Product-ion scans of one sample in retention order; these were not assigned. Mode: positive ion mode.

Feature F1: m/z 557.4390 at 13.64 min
≤ 10 %: 84.059	121.100	123.116	182.031	191.181	193.041	209.184	242.205	265.191	266.169	323.278	459.380	521.365
> 40 %: 557.437

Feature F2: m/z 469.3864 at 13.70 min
≤ 10 %: 99.081	133.065	182.939	189.005	257.172	260.768	261.035	289.861	318.120	341.296	465.750	466.518	467.528
> 40 %: 469.385

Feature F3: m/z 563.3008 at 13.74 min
≤ 10 %: 151.081	165.073	259.111	447.218	461.230	506.254	507.276	536.282	536.300	537.308
10–40 %: 535.265	535.302	536.271
> 40 %: 563.301

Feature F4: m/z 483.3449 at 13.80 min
≤ 10 %: 165.093	178.142	215.175	227.206	381.331	425.331
10–40 %: 131.084	211.161	217.180	283.263	337.056	481.280	481.378
> 40 %: 483.344

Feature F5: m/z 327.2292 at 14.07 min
10–40 %: 136.078	158.963	217.882	220.871	230.878	233.895	235.900	242.127	245.880	251.905	253.906	261.908	325.215
> 40 %: 327.227

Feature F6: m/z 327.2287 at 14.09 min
10–40 %: 115.963	116.973	155.023	168.090	238.882	245.878	251.912	256.109	261.895	265.884	284.287	285.231
> 40 %: 233.896	327.227

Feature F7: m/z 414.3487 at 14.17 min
≤ 10 %: 57.973	151.101	157.107	161.100	165.088	177.089	277.253	367.333
10–40 %: 150.067	152.082	191.104	205.120	414.346
> 40 %: 151.075

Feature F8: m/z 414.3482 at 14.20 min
≤ 10 %: 152.083	165.091	175.066	177.090	183.182	189.087	368.333
10–40 %: 123.078	150.069	164.082	191.105	205.122	414.347
> 40 %: 151.076

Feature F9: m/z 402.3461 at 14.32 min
≤ 10 %: 137.007	149.120	162.070	315.240
10–40 %: 121.061	136.052	138.066	149.095	150.067	163.076	178.092	402.347
> 40 %: 137.060	177.091

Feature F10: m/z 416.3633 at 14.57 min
≤ 10 %: 121.065	122.074	135.080	137.059	138.065	163.075	189.093	205.119
10–40 %: 150.069	152.082	177.092	191.108	416.366
> 40 %: 151.076

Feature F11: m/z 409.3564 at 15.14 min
10–40 %: 107.093	147.079	183.184	187.122	188.121	200.124	213.141	228.211	257.154	345.232	367.321	394.328	407.292
> 40 %: 409.358

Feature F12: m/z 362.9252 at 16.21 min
10–40 %: 65.065	90.979	119.083	158.074	181.878	200.896	213.245	227.964	237.117	254.865	319.223	340.142
> 40 %: 158.963	226.953

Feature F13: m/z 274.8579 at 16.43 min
10–40 %: 134.099	140.954	177.869	188.874	198.952	200.871	204.892	208.880	218.866	228.863	236.921	258.156	258.808
> 40 %: 190.873

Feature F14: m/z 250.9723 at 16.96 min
≤ 10 %: 125.965	205.940	208.133	246.908
10–40 %: 97.993	99.988	113.964	117.961	133.970	178.896	186.936	219.876	220.886
> 40 %: 115.959

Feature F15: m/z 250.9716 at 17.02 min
10–40 %: 97.992	107.085	133.972	162.936	167.915	186.923	201.882	204.147	206.929	208.946	211.878	226.918	227.101
> 40 %: 115.961

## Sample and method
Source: Homo sapiens
Acquired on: maXis
Study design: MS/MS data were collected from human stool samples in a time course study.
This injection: material: stool; method: maXis instrument, MS/MS
Data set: Human Stool Study from Human Stool
